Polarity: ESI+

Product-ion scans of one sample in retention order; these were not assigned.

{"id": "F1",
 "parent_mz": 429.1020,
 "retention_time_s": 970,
 "peakList": [[69.0741, 124], [73.0517, 652], [81.0725, 170], [147.0705, 1000], [148.0706, 98], [149.0496, 597], [207.0381, 207], [215.0774, 109], [250.9746, 129], [253.8000, 100], [325.0018, 242], [326.9938, 268], [341.0381, 336], [344.0343, 105]]}

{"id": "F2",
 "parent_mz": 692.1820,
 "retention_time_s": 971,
 "peakList": [[690.1835, 16], [692.1745, 1000]]}

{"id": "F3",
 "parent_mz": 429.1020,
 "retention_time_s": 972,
 "peakList": [[73.0502, 1000], [81.0762, 124], [97.1035, 72], [109.0989, 99], [112.0837, 70], [134.1153, 74], [147.0693, 796], [148.0728, 155], [149.0332, 188], [149.0547, 105], [150.9568, 99], [196.0150, 72], [324.9973, 489], [341.0296, 243]]}

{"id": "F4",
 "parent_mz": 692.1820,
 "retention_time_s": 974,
 "peakList": [[690.1724, 26], [692.1734, 1000]]}

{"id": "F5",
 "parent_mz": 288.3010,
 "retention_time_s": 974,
 "peakList": [[57.0707, 56], [70.0693, 255], [71.0752, 76], [71.0880, 70], [85.1082, 49], [88.0789, 1000], [102.0957, 92], [103.0982, 37], [106.0908, 481], [159.1043, 29], [250.0014, 29], [250.9763, 36], [259.1571, 29], [288.2969, 323]]}

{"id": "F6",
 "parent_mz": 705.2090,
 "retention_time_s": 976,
 "peakList": [[207.0305, 5], [227.1278, 6], [272.1224, 9], [495.2903, 6], [564.5240, 13], [669.5378, 7], [705.2061, 1000]]}

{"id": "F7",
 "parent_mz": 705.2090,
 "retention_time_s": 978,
 "peakList": [[704.5197, 5], [705.2065, 1000], [705.2977, 9], [705.5146, 7]]}

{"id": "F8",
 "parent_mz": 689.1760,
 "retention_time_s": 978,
 "peakList": [[632.3454, 16], [633.3600, 5], [634.3401, 5], [648.3797, 20], [649.3749, 12], [650.3654, 11], [689.1755, 1000]]}

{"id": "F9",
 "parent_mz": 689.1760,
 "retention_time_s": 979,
 "peakList": [[223.0912, 7], [342.0255, 5], [360.0676, 8], [618.3136, 7], [632.3452, 38], [633.3477, 6], [634.3392, 14], [648.3672, 26], [648.4111, 7], [649.3759, 20], [650.3875, 11], [689.1766, 1000]]}

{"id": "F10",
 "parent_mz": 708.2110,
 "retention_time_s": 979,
 "peakList": [[124.0913, 24], [306.1351, 11], [362.1965, 36], [363.2090, 9], [397.7477, 9], [418.2648, 90], [419.2668, 9], [474.3241, 171], [475.3312, 42], [530.3892, 34], [531.3832, 20], [708.2064, 1000]]}

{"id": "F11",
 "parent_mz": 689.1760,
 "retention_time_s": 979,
 "peakList": [[102.1308, 7], [103.0898, 5], [400.2284, 8], [416.2337, 7], [632.3455, 47], [633.3453, 11], [634.3539, 12], [648.3617, 28], [648.4005, 10], [649.3849, 6], [650.3762, 10], [651.3723, 7], [689.1747, 1000]]}

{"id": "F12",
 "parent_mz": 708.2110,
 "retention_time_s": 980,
 "peakList": [[124.0973, 16], [306.1336, 23], [362.1880, 13], [418.2594, 68], [419.2690, 11], [442.4657, 9], [474.3274, 160], [475.3307, 17], [530.3883, 30], [531.3898, 9], [692.3521, 11], [706.2178, 29], [708.2057, 1000]]}

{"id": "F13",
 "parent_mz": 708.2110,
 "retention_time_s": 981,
 "peakList": [[124.0898, 20], [256.0292, 13], [306.1287, 14], [362.2039, 13], [367.2564, 15], [368.2404, 14], [418.2542, 46], [474.3234, 139], [475.3225, 22], [520.3209, 13], [530.3926, 30], [706.2173, 49], [708.2037, 1000]]}

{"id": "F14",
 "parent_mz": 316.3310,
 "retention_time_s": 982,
 "peakList": [[70.0670, 189], [71.0906, 91], [85.0993, 36], [88.0798, 1000], [102.0988, 63], [106.0912, 623], [107.0909, 71], [111.0447, 37], [152.0706, 44], [188.0164, 52], [209.0297, 44], [298.3209, 96], [299.3325, 63], [316.3301, 423]]}

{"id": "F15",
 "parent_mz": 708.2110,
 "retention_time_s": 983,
 "peakList": [[200.0668, 20], [223.0821, 22], [302.0510, 52], [415.2194, 20], [429.2929, 47], [474.3221, 143], [475.3346, 66], [514.7212, 22], [530.3793, 27], [531.3876, 21], [560.3223, 20], [586.4523, 22], [706.2215, 40], [708.2085, 1000]]}

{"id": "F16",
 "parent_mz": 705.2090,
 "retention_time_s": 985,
 "peakList": [[147.0637, 6], [209.1982, 12], [226.0874, 7], [367.2417, 9], [383.3440, 5], [548.9913, 5], [550.1273, 8], [560.2525, 7], [596.2625, 10], [696.3672, 6], [705.2070, 1000]]}

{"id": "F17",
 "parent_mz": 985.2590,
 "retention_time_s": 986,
 "peakList": [[291.2409, 7], [335.2272, 9], [671.5042, 21], [672.5016, 14], [673.5126, 8], [677.4893, 8], [685.4797, 12], [686.4777, 11], [983.7432, 43], [985.2569, 1000]]}

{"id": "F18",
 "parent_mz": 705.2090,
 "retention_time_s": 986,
 "peakList": [[73.0501, 7], [213.0781, 7], [227.1407, 8], [250.1605, 10], [327.0870, 13], [367.2569, 15], [423.2182, 8], [440.0433, 17], [440.4112, 10], [471.3056, 10], [496.2942, 12], [591.4829, 8], [691.7070, 18], [705.2055, 1000]]}

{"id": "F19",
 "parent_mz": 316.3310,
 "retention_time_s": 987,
 "peakList": [[70.0692, 265], [71.0683, 67], [71.0912, 71], [85.1064, 75], [86.0667, 76], [88.0803, 1000], [102.0984, 74], [106.0904, 754], [197.0921, 199], [213.1230, 62], [267.1748, 72], [272.3094, 150], [298.3192, 71], [316.3302, 889]]}

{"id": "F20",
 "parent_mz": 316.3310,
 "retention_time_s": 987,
 "peakList": [[70.0684, 236], [71.0891, 36], [85.1023, 67], [88.0793, 789], [102.0957, 97], [106.0905, 653], [113.1390, 52], [145.0803, 38], [238.1192, 39], [255.2875, 57], [282.3216, 44], [298.3161, 236], [299.3188, 126], [316.3276, 1000]]}

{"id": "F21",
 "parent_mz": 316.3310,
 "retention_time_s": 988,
 "peakList": [[70.0696, 195], [71.0922, 39], [81.0701, 48], [85.1040, 35], [86.0656, 41], [88.0793, 1000], [89.0808, 47], [102.0947, 141], [106.0893, 660], [107.0952, 34], [165.1314, 31], [261.1229, 48], [298.3246, 163], [316.3286, 524]]}

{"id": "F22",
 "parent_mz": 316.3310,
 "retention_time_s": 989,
 "peakList": [[70.0675, 525], [71.0905, 101], [85.1046, 73], [86.0641, 58], [88.0789, 1000], [102.0977, 87], [106.0902, 699], [111.0651, 46], [183.1792, 40], [213.1225, 65], [273.3020, 58], [298.3200, 210], [299.3342, 124], [316.3324, 688]]}

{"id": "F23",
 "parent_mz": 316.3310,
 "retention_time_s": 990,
 "peakList": [[57.0726, 83], [70.0695, 255], [77.0385, 33], [88.0798, 628], [89.0850, 40], [91.0597, 39], [102.0960, 129], [106.0912, 473], [125.9739, 28], [132.0814, 28], [238.1174, 44], [298.3186, 164], [299.3226, 98], [316.3304, 1000]]}

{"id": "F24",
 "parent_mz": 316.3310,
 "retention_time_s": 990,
 "peakList": [[70.0699, 268], [71.0875, 44], [88.0792, 1000], [89.0838, 61], [102.0990, 83], [106.0901, 739], [153.8586, 72], [199.0922, 52], [234.1188, 40], [254.3007, 58], [263.1180, 40], [298.3161, 192], [299.3297, 70], [316.3295, 622]]}

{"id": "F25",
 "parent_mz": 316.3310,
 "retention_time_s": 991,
 "peakList": [[65.0442, 24], [70.0690, 265], [88.0791, 1000], [89.0816, 94], [102.0951, 117], [104.0785, 26], [106.0910, 754], [112.1152, 24], [167.8546, 25], [179.1201, 29], [237.1063, 37], [252.2811, 28], [298.3221, 303], [316.3303, 769]]}

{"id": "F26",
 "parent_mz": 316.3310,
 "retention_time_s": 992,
 "peakList": [[70.0695, 597], [71.0890, 56], [72.0923, 37], [73.0308, 38], [88.0791, 1000], [99.0467, 53], [102.0972, 193], [106.0897, 736], [143.1047, 40], [298.3181, 234], [299.3245, 138], [300.3318, 52], [310.3601, 48], [316.3297, 614]]}

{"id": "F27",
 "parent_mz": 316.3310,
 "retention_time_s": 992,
 "peakList": [[68.0539, 205], [70.0689, 214], [71.0911, 62], [88.0792, 1000], [89.0836, 78], [102.0941, 146], [104.0753, 30], [106.0895, 635], [107.0948, 68], [211.1066, 32], [213.1140, 32], [272.2944, 67], [298.3177, 291], [316.3276, 807]]}

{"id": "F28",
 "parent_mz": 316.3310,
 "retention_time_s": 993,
 "peakList": [[70.0693, 375], [85.1072, 39], [86.0637, 47], [88.0800, 1000], [89.0783, 55], [91.0585, 60], [102.0944, 82], [106.0896, 584], [147.9454, 48], [213.1155, 38], [254.2918, 56], [272.3003, 40], [298.3230, 158], [316.3277, 765]]}

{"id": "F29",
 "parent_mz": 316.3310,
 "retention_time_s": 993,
 "peakList": [[70.0683, 247], [71.0732, 48], [71.0862, 45], [86.0714, 46], [88.0797, 712], [89.0814, 84], [102.0960, 195], [106.0918, 592], [213.1155, 65], [230.1530, 70], [236.1097, 71], [278.1436, 51], [298.3208, 292], [316.3276, 1000]]}

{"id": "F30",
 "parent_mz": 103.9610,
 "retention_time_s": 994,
 "peakList": [[65.0423, 567], [67.0421, 109], [71.0656, 98], [77.0402, 80], [77.0576, 127], [78.0390, 95], [80.0504, 185], [92.0547, 1000], [93.0573, 167]]}

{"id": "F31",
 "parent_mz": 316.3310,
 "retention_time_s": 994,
 "peakList": [[70.0679, 381], [85.1086, 52], [88.0791, 1000], [89.0830, 55], [95.0815, 106], [102.0939, 176], [106.0908, 677], [148.0738, 117], [254.2875, 45], [278.1436, 67], [298.3195, 231], [299.3163, 73], [314.3557, 47], [316.3297, 904]]}

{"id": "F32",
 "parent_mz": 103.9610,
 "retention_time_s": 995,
 "peakList": [[65.0414, 597], [77.0275, 58], [77.0441, 63], [78.0377, 113], [92.0541, 1000], [93.0588, 281]]}

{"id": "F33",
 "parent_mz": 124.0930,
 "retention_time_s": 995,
 "peakList": [[79.0570, 62], [80.0516, 57], [83.0658, 467], [85.0495, 53], [107.0724, 156], [108.0821, 65], [124.0927, 1000]]}

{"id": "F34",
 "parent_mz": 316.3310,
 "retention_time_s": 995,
 "peakList": [[70.0700, 322], [71.0896, 74], [85.1030, 72], [85.1088, 66], [86.0596, 55], [88.0737, 172], [88.0804, 1000], [89.0865, 67], [102.0967, 143], [106.0910, 403], [107.0942, 49], [236.1116, 54], [298.3193, 268], [316.3289, 962]]}

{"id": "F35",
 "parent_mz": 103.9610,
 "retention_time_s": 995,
 "peakList": [[63.0284, 86], [65.0413, 229], [77.0449, 350], [78.0378, 94], [79.0578, 297], [80.0553, 102], [81.0706, 109], [81.0779, 203], [90.0324, 86], [91.0402, 90], [92.0556, 1000], [93.0619, 635]]}

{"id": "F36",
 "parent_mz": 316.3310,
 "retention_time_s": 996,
 "peakList": [[70.0676, 316], [73.0328, 30], [85.1073, 75], [86.0664, 30], [88.0792, 1000], [89.0811, 91], [102.0943, 208], [106.0905, 635], [213.1167, 47], [220.0955, 78], [231.0538, 38], [272.3108, 58], [298.3219, 242], [299.3264, 117]]}

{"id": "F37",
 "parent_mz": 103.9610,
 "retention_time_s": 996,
 "peakList": [[65.0420, 632], [67.0594, 488], [77.0416, 388], [78.0423, 80], [79.0563, 318], [92.0498, 140], [92.0562, 481], [93.0612, 1000]]}

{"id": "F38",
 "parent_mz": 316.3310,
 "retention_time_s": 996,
 "peakList": [[70.0698, 333], [71.0873, 88], [85.1065, 52], [88.0794, 973], [99.1221, 32], [102.0945, 117], [106.0911, 556], [107.0959, 44], [213.1208, 61], [254.2905, 33], [272.2988, 40], [298.3228, 193], [299.3343, 51], [316.3301, 1000]]}

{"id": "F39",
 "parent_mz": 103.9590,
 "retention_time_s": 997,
 "peakList": [[65.0413, 394], [77.0445, 72], [79.0553, 72], [80.0502, 72], [91.0423, 178], [92.0525, 1000], [93.0597, 561]]}

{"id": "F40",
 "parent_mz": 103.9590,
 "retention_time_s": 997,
 "peakList": [[65.0413, 607], [66.0525, 86], [67.0433, 90], [67.0586, 129], [68.0555, 94], [77.0423, 208], [78.0363, 204], [79.0555, 259], [80.0583, 86], [89.0460, 137], [92.0543, 796], [93.0592, 1000]]}

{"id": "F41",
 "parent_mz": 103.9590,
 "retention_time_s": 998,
 "peakList": [[65.0441, 522], [66.0532, 428], [67.0562, 144], [77.0333, 139], [77.0462, 400], [78.0421, 411], [80.0508, 250], [92.0555, 889], [93.0601, 1000]]}

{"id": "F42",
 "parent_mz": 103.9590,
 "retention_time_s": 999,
 "peakList": [[65.0436, 805], [66.0465, 264], [67.0610, 260], [78.0406, 107], [79.0516, 195], [79.0586, 303], [80.0431, 84], [91.0442, 172], [91.0602, 100], [92.0540, 533], [93.0614, 1000]]}

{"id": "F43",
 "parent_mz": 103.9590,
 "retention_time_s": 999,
 "peakList": [[62.9298, 85], [64.0216, 136], [65.0425, 381], [67.0469, 89], [67.0621, 133], [77.0442, 727], [78.0385, 92], [79.0594, 85], [89.0412, 92], [91.0431, 81], [91.0559, 85], [92.0521, 1000], [93.0591, 663], [93.0676, 151]]}

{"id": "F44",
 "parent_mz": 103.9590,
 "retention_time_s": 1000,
 "peakList": [[65.0426, 429], [67.0405, 208], [67.0579, 80], [77.0417, 513], [78.0465, 99], [79.0627, 154], [79.1071, 77], [80.0557, 70], [81.0740, 83], [91.0641, 80], [91.0821, 80], [92.0532, 1000], [93.0628, 500]]}

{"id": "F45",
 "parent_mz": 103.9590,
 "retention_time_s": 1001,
 "peakList": [[65.0421, 521], [65.0745, 62], [67.0586, 55], [77.0443, 55], [78.0376, 90], [80.0531, 88], [89.0436, 57], [91.0383, 57], [91.0457, 90], [92.0534, 820], [93.0617, 1000]]}

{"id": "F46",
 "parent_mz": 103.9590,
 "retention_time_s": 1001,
 "peakList": [[65.0421, 869], [67.0603, 121], [77.0433, 114], [78.0370, 200], [81.0622, 74], [91.0422, 55], [92.0531, 379], [92.1231, 145], [93.0623, 1000]]}

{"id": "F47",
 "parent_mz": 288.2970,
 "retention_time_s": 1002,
 "peakList": [[106.0915, 98], [149.0883, 20], [151.1262, 29], [167.1658, 20], [192.1426, 17], [226.2553, 22], [227.2507, 43], [244.2710, 68], [245.2745, 21], [247.1181, 23], [248.9900, 16], [270.2861, 407], [271.2910, 20], [288.2964, 1000]]}

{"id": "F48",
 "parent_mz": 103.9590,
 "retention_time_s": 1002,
 "peakList": [[53.0397, 132], [65.0434, 1000], [66.0545, 105], [67.0586, 96], [77.0432, 540], [79.0592, 171], [80.0495, 136], [91.0534, 136], [92.0531, 969], [93.0601, 895]]}

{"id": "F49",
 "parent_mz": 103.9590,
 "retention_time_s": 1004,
 "peakList": [[65.0422, 774], [77.0434, 541], [78.0328, 102], [79.0452, 98], [79.0566, 94], [80.0510, 119], [80.0577, 160], [91.0555, 102], [92.0532, 1000], [93.0649, 336]]}

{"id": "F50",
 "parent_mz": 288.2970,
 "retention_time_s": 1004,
 "peakList": [[102.0934, 71], [106.0886, 91], [124.0951, 27], [134.1012, 23], [148.0971, 24], [150.0698, 20], [166.1002, 17], [221.0782, 24], [226.2576, 47], [242.2533, 43], [244.2762, 49], [270.2846, 451], [271.2879, 98], [288.2965, 1000]]}

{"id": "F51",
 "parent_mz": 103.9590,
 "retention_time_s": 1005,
 "peakList": [[62.0193, 122], [65.0427, 351], [66.0363, 60], [66.0469, 325], [67.0567, 201], [77.0436, 101], [78.0350, 118], [79.0580, 201], [80.0520, 97], [92.0524, 1000], [93.0623, 573]]}

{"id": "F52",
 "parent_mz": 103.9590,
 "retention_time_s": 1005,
 "peakList": [[65.0369, 306], [65.0455, 346], [66.0379, 165], [67.0594, 565], [78.0391, 453], [79.0560, 171], [91.0457, 135], [92.0531, 1000], [93.0533, 178], [93.0629, 164]]}

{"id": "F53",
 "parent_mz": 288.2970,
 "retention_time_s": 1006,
 "peakList": [[52.9267, 19], [102.0903, 41], [106.0884, 93], [121.0977, 18], [124.0946, 23], [209.0164, 15], [226.2568, 36], [244.2687, 93], [245.2787, 14], [262.1152, 14], [270.2845, 301], [271.2879, 41], [271.9738, 14], [288.2973, 1000]]}
